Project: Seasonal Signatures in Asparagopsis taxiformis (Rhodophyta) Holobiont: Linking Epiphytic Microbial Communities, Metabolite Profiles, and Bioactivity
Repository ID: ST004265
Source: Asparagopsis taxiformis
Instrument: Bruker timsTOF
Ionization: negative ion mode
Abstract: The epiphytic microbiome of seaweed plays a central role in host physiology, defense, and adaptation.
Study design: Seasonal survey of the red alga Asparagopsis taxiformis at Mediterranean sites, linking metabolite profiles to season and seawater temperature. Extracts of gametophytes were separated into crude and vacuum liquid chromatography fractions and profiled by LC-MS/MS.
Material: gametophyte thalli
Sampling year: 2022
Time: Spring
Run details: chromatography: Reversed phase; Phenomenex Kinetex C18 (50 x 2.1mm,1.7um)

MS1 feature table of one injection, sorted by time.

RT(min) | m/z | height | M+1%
6.68 | 417.0913 | 1.4e3 | -
6.68 | 237.1498 | 1.3e3 | -
6.70 | 317.1391 | 2.2e3 | -
6.70 | 207.1395 | 2.1e3 | -
6.70 | 543.0616 | 1.9e3 | -
6.70 | 213.1495 | 1.8e3 | -
6.70 | 144.9649 | 1.7e3 | -
6.70 | 545.0604 | 1.7e3 | -
6.70 | 286.7401 | 1.5e3 | -
6.70 | 335.1863 | 1.2e3 | -
6.71 | 780.3767 | 4.1e3 | -
6.71 | 313.2385 | 3.6e3 | -
6.71 | 824.3264 | 2.9e3 | -
6.71 | 782.3753 | 2.9e3 | -
6.71 | 776.3804 | 2.5e3 | -
6.71 | 453.2517 | 2.0e3 | -
6.73 | 381.2282 | 3.6e3 | -
6.73 | 295.2280 | 3.5e3 | -
6.76 | 283.2281 | 3.1e3 | -
6.76 | 255.1601 | 1.9e3 | -
6.76 | 211.1708 | 1.8e3 | -
6.76 | 235.1345 | 1.5e3 | -
6.76 | 138.9404 | 1.5e3 | -
6.78 | 255.1963 | 3.4e3 | -
6.78 | 425.2545 | 2.2e3 | -
6.80 | 109.0658 | 3.9e3 | -
6.80 | 111.0815 | 2.6e3 | -
6.80 | 139.0399 | 2.1e3 | -
6.80 | 126.9212 | 1.5e3 | -
6.83 | 323.2231 | 4.3e3 | -
6.83 | 858.8356 | 2.1e3 | -
6.83 | 345.2074 | 2.0e3 | -
6.83 | 613.0297 | 2.0e3 | -
6.85 | 371.1203 | 4.4e3 | -
6.85 | 373.1190 | 3.8e3 | -
6.85 | 349.1385 | 3.1e3 | -
6.85 | 351.1374 | 3.0e3 | -
6.85 | 279.1610 | 2.1e3 | -
6.85 | 267.1597 | 1.6e3 | -
6.85 | 690.9724 | 1.5e3 | -
6.87 | 235.1706 | 3.5e3 | -
6.87 | 285.2074 | 2.4e3 | -
6.87 | 125.0242 | 2.2e3 | -
6.87 | 411.1121 | 1.7e3 | -
6.92 | 311.2232 | 2.8e3 | -
6.92 | 239.1291 | 1.7e3 | -
6.92 | 351.1618 | 1.5e3 | -
6.94 | 357.2651 | 2.5e3 | -
6.96 | 461.1197 | 2.8e3 | -
6.96 | 349.2027 | 1.6e3 | -
6.98 | 113.0974 | 4.3e3 | -
6.98 | 265.8411 | 1.9e3 | -
6.98 | 752.9026 | 1.8e3 | -
6.98 | 337.2043 | 1.6e3 | -
7.00 | 273.2231 | 3.3e3 | -
7.03 | 281.1748 | 2.8e3 | -
7.03 | 208.9083 | 2.6e3 | -
7.03 | 491.2652 | 2.4e3 | -
7.03 | 357.1713 | 2.2e3 | -
7.05 | 225.1504 | 4.4e3 | -
7.05 | 168.0791 | 3.6e3 | -
7.05 | 369.1919 | 3.6e3 | -
7.05 | 459.0996 | 3.0e3 | -
7.05 | 497.0508 | 2.8e3 | -
7.05 | 525.0712 | 2.6e3 | -
7.05 | 446.1286 | 2.5e3 | -
7.05 | 461.2184 | 1.9e3 | -
7.05 | 209.1548 | 1.7e3 | -
7.05 | 101.0610 | 1.6e3 | -
7.08 | 125.0246 | 3.0e3 | -
7.08 | 274.1818 | 2.7e3 | -
7.08 | 421.1238 | 1.4e3 | -
7.10 | 339.2542 | 2.3e3 | -
7.10 | 126.9212 | 1.3e3 | -
7.13 | 311.8292 | 3.4e3 | -
7.13 | 269.1394 | 2.0e3 | -
7.13 | 393.1923 | 1.9e3 | -
7.13 | 419.1573 | 1.5e3 | -
7.15 | 313.8273 | 3.7e3 | -
7.15 | 445.2233 | 3.5e3 | -
7.15 | 255.1244 | 3.1e3 | -
7.15 | 545.0511 | 3.0e3 | -
7.15 | 699.0462 | 2.4e3 | -
7.15 | 489.0883 | 1.7e3 | -
7.15 | 663.0681 | 1.6e3 | -
7.15 | 359.2624 | 1.2e3 | -
7.17 | 312.2548 | 3.4e3 | -
7.17 | 449.2545 | 2.5e3 | -
7.17 | 267.1970 | 2.2e3 | -
7.19 | 365.1645 | 4.0e3 | -
7.19 | 235.1341 | 3.1e3 | -
7.19 | 351.1812 | 1.8e3 | -
7.19 | 287.2239 | 1.3e3 | -
7.19 | 814.8534 | 1.2e3 | -
7.22 | 351.2190 | 3.8e3 | -
7.22 | 345.2070 | 1.4e3 | -
7.24 | 545.1119 | 2.6e3 | -
7.24 | 585.0845 | 2.3e3 | -
7.24 | 375.1548 | 2.0e3 | -
7.24 | 299.2237 | 1.9e3 | -
7.24 | 399.1342 | 1.8e3 | -
7.24 | 195.1028 | 1.2e3 | -
7.27 | 547.1107 | 4.1e3 | -
7.27 | 583.0874 | 2.8e3 | -
7.27 | 549.1087 | 2.1e3 | -
7.27 | 321.1708 | 2.0e3 | -
7.27 | 443.2090 | 2.0e3 | -
7.27 | 581.0892 | 1.8e3 | -
7.29 | 491.2669 | 3.6e3 | -
7.29 | 427.1273 | 1.9e3 | -
7.29 | 425.1289 | 1.8e3 | -
7.31 | 289.0450 | 3.7e3 | -
7.31 | 529.3060 | 3.0e3 | -
7.31 | 383.2441 | 2.9e3 | -
7.31 | 321.2418 | 1.6e3 | -
7.31 | 595.0965 | 1.5e3 | -
7.35 | 239.1656 | 4.2e3 | -
7.35 | 629.0758 | 1.6e3 | -
7.37 | 219.1394 | 3.6e3 | -
7.37 | 631.0732 | 2.4e3 | -
7.37 | 353.2336 | 2.2e3 | -
7.37 | 367.1750 | 2.0e3 | -
7.37 | 182.8253 | 1.7e3 | -
7.38 | 470.8598 | 2.4e3 | -
7.38 | 501.3800 | 1.6e3 | -
7.38 | 295.1916 | 1.5e3 | -
7.38 | 582.9985 | 1.4e3 | -
7.40 | 307.2280 | 3.1e3 | -
7.40 | 608.9958 | 3.0e3 | -
7.40 | 706.9238 | 1.6e3 | -
7.40 | 541.0999 | 1.3e3 | -
7.42 | 337.0311 | 3.8e3 | -
7.42 | 237.1499 | 3.0e3 | -
7.42 | 381.2285 | 1.7e3 | -
7.42 | 411.2746 | 1.5e3 | -
7.44 | 113.0609 | 2.6e3 | -
7.46 | 323.2596 | 3.3e3 | -
7.46 | 547.0664 | 2.4e3 | -
7.46 | 491.1047 | 2.1e3 | -
7.46 | 285.2436 | 1.9e3 | -
7.46 | 575.0871 | 1.4e3 | -
7.48 | 269.2125 | 2.4e3 | -
7.48 | 653.3014 | 2.3e3 | -
7.48 | 403.2699 | 2.3e3 | -
7.48 | 263.1657 | 2.1e3 | -
7.48 | 309.2073 | 2.1e3 | -
7.48 | 331.2282 | 1.4e3 | -
7.48 | 236.1054 | 1.4e3 | -
7.50 | 423.2391 | 2.5e3 | -
7.50 | 365.2336 | 2.3e3 | -
7.50 | 333.2203 | 2.3e3 | -
7.50 | 642.9751 | 1.6e3 | -
7.50 | 628.9801 | 1.5e3 | -
7.53 | 483.1965 | 3.2e3 | -
7.53 | 509.3525 | 3.1e3 | -
7.53 | 385.2594 | 2.9e3 | -
7.53 | 485.1949 | 2.5e3 | -
7.53 | 567.3172 | 2.2e3 | -
7.53 | 291.2331 | 2.1e3 | -
7.53 | 449.3265 | 1.9e3 | -
7.53 | 507.3532 | 1.7e3 | -
7.53 | 267.2340 | 1.6e3 | -
7.53 | 505.1001 | 1.4e3 | -
7.55 | 459.1524 | 3.9e3 | -
7.55 | 287.1654 | 2.9e3 | -
7.55 | 665.0843 | 2.1e3 | -
7.55 | 483.1162 | 1.7e3 | -
7.55 | 182.8252 | 1.4e3 | -
7.55 | 121.0296 | 1.3e3 | -
7.57 | 701.0607 | 3.3e3 | -
7.57 | 716.9444 | 3.3e3 | -
7.57 | 355.2120 | 2.6e3 | -
7.59 | 459.1737 | 1.9e3 | -
7.61 | 479.0930 | 3.0e3 | -
7.61 | 369.3012 | 2.8e3 | -
7.61 | 419.1515 | 2.5e3 | -
7.61 | 477.0954 | 2.5e3 | -
7.61 | 435.1287 | 2.3e3 | -
7.61 | 138.8754 | 1.8e3 | -
7.61 | 505.1153 | 1.6e3 | -
7.61 | 136.8776 | 1.5e3 | -
7.63 | 439.1438 | 4.2e3 | -
7.63 | 441.1428 | 4.1e3 | -
7.63 | 415.1445 | 3.6e3 | -
7.63 | 437.1265 | 3.4e3 | -
7.63 | 413.1470 | 3.2e3 | -
7.63 | 481.2006 | 2.7e3 | -
7.63 | 461.1717 | 1.9e3 | -
7.63 | 527.0659 | 1.5e3 | -
7.66 | 295.1553 | 2.8e3 | -
7.69 | 323.1867 | 3.8e3 | -
7.69 | 186.9264 | 3.5e3 | -
7.69 | 339.2546 | 3.0e3 | -
7.69 | 517.1676 | 2.7e3 | -
7.69 | 431.3020 | 2.4e3 | -
7.69 | 551.0890 | 2.1e3 | -
7.69 | 367.2488 | 2.0e3 | -
7.69 | 599.0741 | 1.8e3 | -
7.71 | 371.3174 | 3.3e3 | -
7.71 | 427.2702 | 2.5e3 | -
7.71 | 553.0860 | 1.4e3 | -
7.71 | 170.8451 | 1.2e3 | -
7.75 | 340.2866 | 2.6e3 | -
7.77 | 361.2021 | 2.8e3 | -
7.77 | 223.1342 | 1.3e3 | -
7.79 | 325.2756 | 3.3e3 | -
7.79 | 511.2107 | 2.5e3 | -
7.79 | 383.2442 | 1.5e3 | -
7.79 | 495.1974 | 1.3e3 | -
7.81 | 357.2542 | 3.6e3 | -
7.81 | 285.2439 | 3.1e3 | -
7.81 | 101.0608 | 2.6e3 | -
7.81 | 385.2241 | 2.6e3 | -
7.81 | 325.2027 | 2.5e3 | -
7.81 | 288.7789 | 2.4e3 | -
7.81 | 138.8755 | 1.1e3 | -
7.83 | 333.2438 | 3.7e3 | -
7.83 | 184.8637 | 3.3e3 | -
7.83 | 513.3110 | 2.7e3 | -
7.83 | 487.1313 | 1.9e3 | -
7.83 | 461.1334 | 1.8e3 | -
7.83 | 483.1145 | 1.8e3 | -
7.84 | 485.1680 | 4.4e3 | 29
7.84 | 509.2129 | 2.7e3 | -
7.84 | 447.2963 | 2.3e3 | -
7.84 | 351.2184 | 2.1e3 | -
7.87 | 475.1672 | 1.5e3 | -
7.89 | 401.2912 | 4.4e3 | -
7.89 | 391.2496 | 3.7e3 | -
7.89 | 387.2757 | 2.9e3 | -
7.89 | 419.2443 | 2.5e3 | -
7.89 | 247.1707 | 2.4e3 | -
7.92 | 567.2965 | 3.8e3 | -
7.92 | 273.1498 | 2.8e3 | -
7.92 | 369.2651 | 2.0e3 | -
7.92 | 429.2866 | 1.5e3 | -
7.92 | 121.0296 | 1.2e3 | -
7.96 | 325.2390 | 2.6e3 | -
7.96 | 207.1392 | 2.2e3 | -
7.98 | 557.4969 | 3.1e3 | -
7.98 | 383.1752 | 2.0e3 | -
7.98 | 617.1753 | 2.0e3 | -
7.98 | 557.1549 | 1.9e3 | -
7.98 | 244.8283 | 1.9e3 | -
7.98 | 373.0460 | 1.8e3 | -
7.98 | 421.1492 | 1.7e3 | -
7.98 | 535.1510 | 1.5e3 | -
8.00 | 309.2062 | 3.4e3 | -
8.00 | 411.2743 | 2.1e3 | -
8.00 | 295.1896 | 1.8e3 | -
8.02 | 289.1817 | 4.1e3 | -
8.02 | 533.1533 | 3.2e3 | -
8.02 | 293.2123 | 2.0e3 | -
8.02 | 535.4031 | 1.4e3 | -
8.05 | 365.2344 | 2.4e3 | -
8.05 | 223.1341 | 1.6e3 | -
8.07 | 565.3953 | 4.2e3 | -
8.07 | 567.2749 | 4.1e3 | -
8.07 | 433.1225 | 4.0e3 | -
8.10 | 432.3059 | 4.3e3 | -
8.10 | 353.2335 | 2.0e3 | -
8.10 | 470.2523 | 1.3e3 | -
8.13 | 323.2233 | 3.4e3 | -
8.13 | 265.2180 | 2.7e3 | -
8.13 | 411.3122 | 2.3e3 | -
8.13 | 443.3017 | 2.1e3 | -
8.13 | 134.9733 | 1.2e3 | -
8.16 | 455.3377 | 2.6e3 | -
8.16 | 144.9649 | 1.6e3 | -
8.18 | 171.1033 | 2.2e3 | -
8.18 | 371.2805 | 1.9e3 | -
8.18 | 401.1496 | 1.6e3 | -
8.18 | 157.1237 | 1.5e3 | -
8.18 | 230.8113 | 1.4e3 | -
8.21 | 535.1299 | 3.2e3 | -
8.21 | 531.1332 | 3.2e3 | -
8.21 | 413.3061 | 2.1e3 | -
8.21 | 138.8752 | 2.0e3 | -
8.21 | 495.1721 | 1.9e3 | -
8.21 | 399.1523 | 1.8e3 | -
8.21 | 136.8776 | 1.7e3 | -
8.21 | 182.8252 | 1.5e3 | -
8.23 | 417.2858 | 3.3e3 | -
8.23 | 293.2106 | 1.9e3 | -
8.23 | 367.2862 | 1.8e3 | -
8.26 | 321.2440 | 3.8e3 | -
8.26 | 364.2862 | 3.6e3 | -
8.26 | 583.5129 | 3.1e3 | -
8.26 | 335.2224 | 2.7e3 | -
8.26 | 666.0610 | 2.7e3 | -
8.28 | 443.3743 | 4.4e3 | 30
8.28 | 495.0710 | 2.0e3 | -
8.28 | 559.4223 | 1.8e3 | -
8.31 | 479.3509 | 3.6e3 | -
8.31 | 311.2594 | 3.4e3 | -
8.31 | 101.0608 | 1.7e3 | -
8.33 | 121.0296 | 2.4e3 | -
8.33 | 491.3392 | 2.3e3 | -
8.33 | 457.3175 | 2.2e3 | -
8.33 | 463.0910 | 1.9e3 | -
8.33 | 485.0738 | 1.9e3 | -
8.36 | 443.1418 | 2.3e3 | -
8.36 | 493.3192 | 2.0e3 | -
8.36 | 339.2366 | 1.2e3 | -
8.39 | 581.1180 | 3.4e3 | -
8.39 | 627.1049 | 2.9e3 | -
8.39 | 579.1192 | 2.8e3 | -
8.39 | 562.1885 | 1.8e3 | -
8.39 | 166.8975 | 1.6e3 | -
8.39 | 437.3275 | 1.3e3 | -
8.42 | 443.1093 | 2.4e3 | -
8.42 | 501.2181 | 2.0e3 | -
8.42 | 363.1852 | 1.9e3 | -
8.42 | 127.0015 | 1.7e3 | -
8.44 | 591.3541 | 3.8e3 | -
8.44 | 325.2158 | 3.2e3 | -
8.44 | 309.2443 | 3.0e3 | -
8.44 | 553.3377 | 2.1e3 | -
8.46 | 571.5128 | 2.0e3 | -
8.46 | 469.2357 | 1.8e3 | -
8.48 | 439.0703 | 3.6e3 | -
8.48 | 453.0658 | 3.5e3 | -
8.48 | 475.0471 | 3.5e3 | -
8.48 | 511.3282 | 2.0e3 | -
8.48 | 309.2073 | 1.5e3 | -
8.48 | 487.4003 | 1.4e3 | -
8.48 | 391.2870 | 1.3e3 | -
8.51 | 310.2400 | 4.0e3 | -
8.51 | 348.2912 | 3.1e3 | -
8.51 | 426.3236 | 1.8e3 | -
8.53 | 525.3435 | 4.1e3 | -
8.53 | 449.3276 | 3.1e3 | -
8.53 | 547.3287 | 1.5e3 | -
8.53 | 271.2285 | 1.5e3 | -
8.56 | 155.0020 | 4.3e3 | -
8.56 | 343.2678 | 2.8e3 | -
8.56 | 373.2596 | 2.6e3 | -
8.56 | 237.1497 | 1.8e3 | -
8.59 | 433.3324 | 3.2e3 | -
8.59 | 341.3069 | 2.8e3 | -
8.61 | 408.3120 | 3.8e3 | -
8.63 | 569.2716 | 1.6e3 | -
8.65 | 527.2423 | 3.1e3 | -
8.65 | 469.2001 | 2.6e3 | -
8.65 | 483.2162 | 2.6e3 | -
8.65 | 465.2242 | 2.5e3 | -
8.65 | 557.2602 | 2.5e3 | -
8.65 | 481.2171 | 2.5e3 | -
8.65 | 503.1978 | 2.5e3 | -
8.65 | 609.1757 | 2.5e3 | -
8.65 | 467.2037 | 2.4e3 | -
8.65 | 459.1711 | 2.1e3 | -
8.65 | 501.2006 | 1.9e3 | -
8.65 | 172.9581 | 1.6e3 | -
8.65 | 293.2124 | 1.5e3 | -
8.65 | 138.8755 | 1.5e3 | -
8.65 | 308.1977 | 1.3e3 | -
8.68 | 559.2619 | 3.3e3 | 36
8.68 | 525.2430 | 3.3e3 | -
8.68 | 195.1394 | 2.6e3 | -
8.68 | 526.3470 | 1.4e3 | -
8.68 | 527.2054 | 1.4e3 | -
8.70 | 479.3376 | 3.1e3 | -
8.70 | 691.2869 | 1.4e3 | -
8.72 | 339.2911 | 2.2e3 | -
8.72 | 487.0886 | 1.9e3 | -
8.72 | 521.2842 | 1.8e3 | -
8.72 | 223.1344 | 1.6e3 | -
8.72 | 581.3056 | 1.4e3 | -
8.75 | 398.3278 | 4.1e3 | -
8.75 | 561.2744 | 3.9e3 | -
8.75 | 437.2914 | 3.2e3 | -
8.75 | 465.1064 | 3.0e3 | -
8.75 | 281.2129 | 2.7e3 | -
8.75 | 523.2991 | 2.5e3 | -
8.75 | 515.2152 | 2.1e3 | -
8.75 | 531.1918 | 1.7e3 | -
8.75 | 477.3326 | 1.6e3 | -
8.75 | 541.2613 | 1.6e3 | -
8.77 | 334.3117 | 4.2e3 | -
8.77 | 549.1490 | 4.2e3 | -
8.77 | 439.3446 | 3.4e3 | -
8.77 | 535.1329 | 3.3e3 | -
8.77 | 501.0838 | 3.1e3 | -
8.77 | 429.2475 | 2.9e3 | -
8.77 | 196.8430 | 2.9e3 | -
8.77 | 525.3002 | 2.6e3 | -
8.77 | 365.2190 | 2.3e3 | -
8.77 | 441.3590 | 2.3e3 | -
8.77 | 363.1845 | 1.2e3 | -
8.80 | 463.3423 | 4.3e3 | -
8.80 | 341.2703 | 4.2e3 | -
8.80 | 475.3206 | 2.9e3 | -
8.80 | 571.2247 | 2.4e3 | -
8.80 | 339.2546 | 2.4e3 | -
8.80 | 404.2930 | 1.8e3 | -
8.80 | 489.2678 | 1.7e3 | -
8.80 | 583.3050 | 1.2e3 | -
8.83 | 459.9044 | 3.3e3 | -
8.83 | 672.2932 | 3.3e3 | -
